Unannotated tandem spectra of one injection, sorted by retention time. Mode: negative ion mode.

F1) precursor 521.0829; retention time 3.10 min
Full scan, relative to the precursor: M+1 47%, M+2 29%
89.0414:48
268.9422:4
282.9955:19
340.9828:100
342.9617:10
371.0670:6
398.9685:16
415.0016:26
431.0329:44
449.0448:8
505.0544:8
521.0825:72

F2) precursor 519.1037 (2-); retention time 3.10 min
58.4886:5
68.2585:6
68.5458:6
89.0415:100
154.5862:6
188.0552:6
295.6907:6
357.0139:80

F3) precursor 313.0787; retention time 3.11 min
74.9893:10
91.0207:100
92.9999:14

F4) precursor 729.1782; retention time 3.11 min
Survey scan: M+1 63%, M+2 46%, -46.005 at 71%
89.0412:47
91.0208:47
149.0081:38
165.0403:100
223.0284:65
235.7797:22
239.0580:26
302.8934:24
332.3486:22
593.1288:39

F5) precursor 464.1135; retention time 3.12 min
83.0436:10
89.0416:99
90.0405:18
90.0454:12
91.0385:23
107.9011:11
282.0164:17
283.0156:12
364.8072:12
364.8551:13
372.0681:33
373.0637:24
374.0644:100
448.0830:17
462.5575:13

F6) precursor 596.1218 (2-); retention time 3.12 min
67.7813:4
89.0414:100
90.0405:6
90.0454:7
148.4466:4
199.6155:4
223.0244:5
246.6037:4
286.0192:4
340.9842:4
342.9606:4
343.9644:4
415.0021:26
416.0024:43
418.0009:5
505.0510:15
506.0521:65
524.0656:9
596.1194:26

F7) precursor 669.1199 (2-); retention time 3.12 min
51.6265:9
52.4673:9
89.0415:100
207.6946:14
416.9804:65
489.0228:17
505.4441:13
579.0688:34
612.2746:14
676.7176:17

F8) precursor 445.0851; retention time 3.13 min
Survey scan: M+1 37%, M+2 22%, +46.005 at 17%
59.0124:7
88.9517:4
89.0414:100
163.0601:6
282.9944:10
339.0023:9
355.0352:33
445.0838:40

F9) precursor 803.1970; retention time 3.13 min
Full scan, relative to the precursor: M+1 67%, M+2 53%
60.8936:12
80.0869:12
89.0414:36
91.0208:39
149.0086:29
165.0405:77
205.9146:12
220.0983:13
223.0280:100
239.0591:21
482.5042:14
520.6686:21
713.0582:27

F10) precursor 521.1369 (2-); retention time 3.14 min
59.0123:7
89.0414:52
268.9427:5
282.9951:17
340.9829:100
342.9628:7
371.0662:11
398.9715:17
415.0013:27
431.0331:49
449.0412:6
505.0512:6

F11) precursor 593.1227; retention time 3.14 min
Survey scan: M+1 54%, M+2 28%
89.0414:100
163.0606:6
340.9826:23
413.0224:7
415.0017:12
431.0316:12
593.1225:45

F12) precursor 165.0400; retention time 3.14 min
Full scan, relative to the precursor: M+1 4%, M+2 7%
74.9893:6
91.0206:4
92.9999:6
149.0085:100
165.0399:17

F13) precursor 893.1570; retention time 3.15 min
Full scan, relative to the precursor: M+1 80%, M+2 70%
89.0414:79
263.2284:25
444.1474:28
618.9053:27
673.5560:30
713.0571:100

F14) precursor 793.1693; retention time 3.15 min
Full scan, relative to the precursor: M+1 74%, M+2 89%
98.8409:75
276.0875:80
302.0955:83
334.6227:98
737.7286:100

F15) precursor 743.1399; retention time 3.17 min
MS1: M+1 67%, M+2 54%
89.0414:65
340.9828:5
491.0001:100
563.0380:16
565.0199:11
653.0896:32

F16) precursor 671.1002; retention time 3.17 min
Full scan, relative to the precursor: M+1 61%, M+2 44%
490.9999:100

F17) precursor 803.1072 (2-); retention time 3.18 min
58.7680:11
60.4988:13
64.7055:10
68.2258:10
70.8849:11
89.0415:36
91.0207:28
106.6442:12
120.5315:12
149.0085:38
165.0398:95
185.7791:11
223.0276:100
239.0584:19
491.0021:20
591.9858:14
713.0599:51
768.2733:12

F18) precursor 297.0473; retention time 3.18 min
66.0685:4
149.0086:70
223.0287:5
252.1152:4
264.9844:44
281.0165:24
282.9951:10
290.0969:4
297.0474:100

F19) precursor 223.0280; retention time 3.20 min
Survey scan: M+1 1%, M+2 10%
74.9893:5
92.9998:3
149.0088:3
176.0943:1
206.9966:3
223.0280:100

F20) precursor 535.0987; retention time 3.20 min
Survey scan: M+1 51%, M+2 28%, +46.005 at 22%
82.1079:19
89.0414:100
109.1025:20
253.7305:24
298.2029:24
340.9852:29

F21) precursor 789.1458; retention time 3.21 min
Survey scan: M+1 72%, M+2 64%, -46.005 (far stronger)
63.9937:20
89.0414:38
117.0279:23
190.9717:27
437.8820:24
490.9991:100
653.0851:40

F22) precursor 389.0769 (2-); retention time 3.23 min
59.0124:60
61.4357:8
63.0266:9
68.3569:8
71.9804:11
72.5902:10
78.0265:9
112.7191:9
116.0363:11
132.5387:10
149.0082:14
165.0397:18
166.0387:9
167.0373:15
167.9378:10
171.5421:12
190.0348:9
208.9762:27
282.9954:67
299.0267:100
301.0038:13

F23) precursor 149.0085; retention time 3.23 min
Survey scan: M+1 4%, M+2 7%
55.0664:1
57.0430:1
59.9660:1
65.0131:1
65.9971:1
71.9087:1
74.9894:5
91.0283:1
92.9999:7
120.9534:1
149.0085:100

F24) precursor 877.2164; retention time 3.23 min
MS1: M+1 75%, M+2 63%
62.9942:14
67.0296:15
91.0207:96
133.9830:18
135.0036:22
149.0086:28
165.0399:49
223.0275:100
271.8310:20
272.9230:19
331.0065:21
518.5339:23

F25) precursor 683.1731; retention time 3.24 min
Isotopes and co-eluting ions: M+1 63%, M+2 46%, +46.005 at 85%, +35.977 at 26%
89.0414:100
114.9980:12
316.3213:15
332.9185:14
340.9825:22
593.1245:52

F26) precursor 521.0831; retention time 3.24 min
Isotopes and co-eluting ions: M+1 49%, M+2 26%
59.0124:17
78.9996:9
89.0413:64
167.1685:9
199.9229:9
282.9959:22
340.9818:100
371.0665:21
415.0016:17
431.0336:35
516.7875:10
521.0823:65

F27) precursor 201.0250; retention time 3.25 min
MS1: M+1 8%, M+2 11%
59.0124:100
157.0355:6
159.0143:6
201.0248:10

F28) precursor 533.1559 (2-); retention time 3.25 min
59.0125:9
67.8082:7
89.0414:100
115.2630:9
144.6232:9
163.0599:13
187.4307:9
211.5388:9
281.0128:10
355.0357:14
356.0212:8
371.0641:11
445.0893:14
473.3848:11

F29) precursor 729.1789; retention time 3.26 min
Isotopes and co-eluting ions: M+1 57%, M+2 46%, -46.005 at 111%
89.0414:100
99.0376:32
100.1233:31
131.1474:39
242.7482:40
387.0807:41
593.1214:52

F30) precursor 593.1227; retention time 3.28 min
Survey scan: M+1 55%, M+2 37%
89.0414:100
163.0606:7
340.9828:22
413.0230:6
415.0019:10
431.0323:12
593.1230:38

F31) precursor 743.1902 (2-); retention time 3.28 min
89.0414:89
340.9816:9
415.0009:6
416.9809:4
490.9999:100
521.0837:6
563.0395:16
565.0215:10
593.1242:14
653.0905:34

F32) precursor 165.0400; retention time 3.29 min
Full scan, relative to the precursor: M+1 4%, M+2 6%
74.9893:5
91.0207:4
92.9999:7
149.0085:100
165.0399:16

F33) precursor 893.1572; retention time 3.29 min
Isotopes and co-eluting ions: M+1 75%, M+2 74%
72.0270:20
72.8986:16
89.0414:64
129.0601:19
201.0032:20
223.8849:20
305.2720:18
490.9999:23
548.3826:20
623.0075:35
713.0583:100
731.0765:25
849.4335:23

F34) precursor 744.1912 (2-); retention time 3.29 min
59.0122:7
89.0414:100
90.0407:5
223.0296:5
340.9826:10
341.9816:5
475.9665:6
490.9990:49
492.0006:78
522.0829:7
563.0392:7
564.0404:17
566.0209:6
594.1220:11
654.0906:38
672.1014:5

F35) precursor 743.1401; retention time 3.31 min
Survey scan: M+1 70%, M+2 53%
89.0414:77
340.9826:8
342.9603:5
414.9995:6
490.9997:100
521.0812:6
547.0104:4
563.0393:16
565.0194:8
593.1234:15
653.0892:37
671.1012:6

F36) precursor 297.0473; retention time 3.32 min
57.8931:5
61.8876:4
149.0085:66
227.9054:6
264.9845:26
281.0152:18
297.0475:100

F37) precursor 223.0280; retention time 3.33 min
74.9893:5
84.1125:1
93.0000:4
149.0085:4
180.9655:1
194.9813:1
206.9972:3
223.0280:100

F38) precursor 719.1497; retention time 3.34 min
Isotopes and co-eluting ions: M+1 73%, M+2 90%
70.9878:43
89.0415:100
136.0812:46
227.8538:49
433.3806:53
496.8389:61
577.8411:65
593.1256:54

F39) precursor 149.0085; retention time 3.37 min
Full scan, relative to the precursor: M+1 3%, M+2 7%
65.0130:1
65.9972:1
74.9893:6
91.0287:1
92.9999:9
109.0396:1
120.9539:2
131.0604:1
149.0086:100

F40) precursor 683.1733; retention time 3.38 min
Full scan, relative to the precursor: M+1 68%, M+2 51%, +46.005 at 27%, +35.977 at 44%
89.0415:74
143.0953:23
252.8712:23
593.1218:100
624.6597:23
639.7595:26

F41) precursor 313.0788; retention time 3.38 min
74.9893:9
91.0207:100
93.0000:13
223.0279:4

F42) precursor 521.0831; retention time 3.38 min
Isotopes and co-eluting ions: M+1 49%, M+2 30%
50.0357:22
59.0122:17
89.0414:85
119.0531:21
216.9973:24
340.9814:99
341.0182:22
371.0675:60
415.0020:31
431.0352:39
495.1204:26
521.0819:100

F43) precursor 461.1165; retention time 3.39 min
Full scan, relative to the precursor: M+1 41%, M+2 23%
89.0414:85
264.9854:4
281.0159:30
282.9955:5
339.0026:16
355.0338:7
371.0662:100
445.0855:9

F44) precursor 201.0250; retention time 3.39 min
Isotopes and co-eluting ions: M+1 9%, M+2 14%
59.0124:100
157.0341:5
159.0139:8
201.0249:11

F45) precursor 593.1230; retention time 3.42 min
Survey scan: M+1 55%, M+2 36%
62.0811:7
89.0414:100
112.1527:9
161.8718:8
183.9905:10
197.9641:8
290.0274:10
328.2349:10
340.9828:17
412.6691:9
415.0005:15
431.0331:12
593.1211:26

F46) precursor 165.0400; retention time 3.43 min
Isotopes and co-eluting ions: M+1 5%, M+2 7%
74.9893:5
91.0207:4
92.9999:7
149.0085:100
165.0399:16

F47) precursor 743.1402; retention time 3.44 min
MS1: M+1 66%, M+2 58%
71.0114:17
89.0414:75
228.0047:21
256.9594:18
327.9960:19
385.0413:19
491.0024:100

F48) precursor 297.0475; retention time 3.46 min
60.9061:8
149.0083:65
172.9222:8
264.9846:34
281.0163:26
283.0868:10
297.0472:100

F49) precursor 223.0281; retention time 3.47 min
74.9893:4
93.0001:3
149.0086:3
180.9659:1
194.9807:1
206.9970:3
223.0280:100

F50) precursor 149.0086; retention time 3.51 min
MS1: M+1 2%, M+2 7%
56.9621:2
65.0130:3
65.9972:1
74.9892:5
93.0000:7
120.9536:4
121.9716:2
131.0608:2
149.0085:100

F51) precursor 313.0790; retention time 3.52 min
74.9894:10
91.0207:100
92.9999:12
223.0287:5

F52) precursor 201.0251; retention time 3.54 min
59.0124:100
157.0347:5
159.0138:8
201.0251:13

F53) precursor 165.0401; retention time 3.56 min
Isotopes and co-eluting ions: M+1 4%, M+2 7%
74.9893:5
91.0207:4
93.0000:8
149.0085:100
165.0399:16

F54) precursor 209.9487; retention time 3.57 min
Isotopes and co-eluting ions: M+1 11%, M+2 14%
61.9869:100
209.9487:40

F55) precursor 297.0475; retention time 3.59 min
62.9345:10
96.9140:11
111.9808:14
149.0083:92
264.9843:39
281.0162:21
297.0477:100

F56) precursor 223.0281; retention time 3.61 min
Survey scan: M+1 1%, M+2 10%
74.9893:4
93.0000:4
149.0082:3
180.9648:1
194.9808:1
206.9971:2
223.0280:100

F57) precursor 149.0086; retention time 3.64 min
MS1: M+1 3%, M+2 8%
65.0130:3
65.9970:4
74.9896:2
90.0478:2
93.0000:8
149.0085:100

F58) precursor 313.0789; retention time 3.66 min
74.9894:10
91.0207:100
93.0001:13
223.0281:6

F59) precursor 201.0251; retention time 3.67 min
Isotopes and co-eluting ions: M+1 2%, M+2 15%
59.0124:100
157.0348:6
159.0143:8
201.0251:11

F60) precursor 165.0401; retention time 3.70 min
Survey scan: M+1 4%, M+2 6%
74.9892:5
91.0207:4
93.0000:7
149.0085:100
165.0399:17

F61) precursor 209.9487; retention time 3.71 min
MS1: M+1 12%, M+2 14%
61.9869:100
209.9485:36

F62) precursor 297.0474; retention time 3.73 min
149.0089:79
188.0960:14
193.7713:16
212.8199:14
264.9852:57
281.0168:22
297.0467:100

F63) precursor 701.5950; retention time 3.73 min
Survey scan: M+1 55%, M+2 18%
59.0124:100
91.0290:21
106.8683:21
368.8691:23
387.2750:42
408.7611:20
567.0669:22
583.2979:22
641.5756:62

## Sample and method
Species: Homo sapiens
Acquired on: Thermo Scientific Q Exactive Orbitrap
Study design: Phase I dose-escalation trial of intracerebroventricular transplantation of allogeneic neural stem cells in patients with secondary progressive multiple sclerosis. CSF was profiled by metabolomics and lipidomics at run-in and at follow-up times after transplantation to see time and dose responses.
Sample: clinical group: secondary progressive multiple sclerosis; method: lipidomics negative mode; treatment: intracerebroventricular transplantation of allogeneic neural stem cells; time: 1 month after transplantation; material: cerebrospinal fluid
Project: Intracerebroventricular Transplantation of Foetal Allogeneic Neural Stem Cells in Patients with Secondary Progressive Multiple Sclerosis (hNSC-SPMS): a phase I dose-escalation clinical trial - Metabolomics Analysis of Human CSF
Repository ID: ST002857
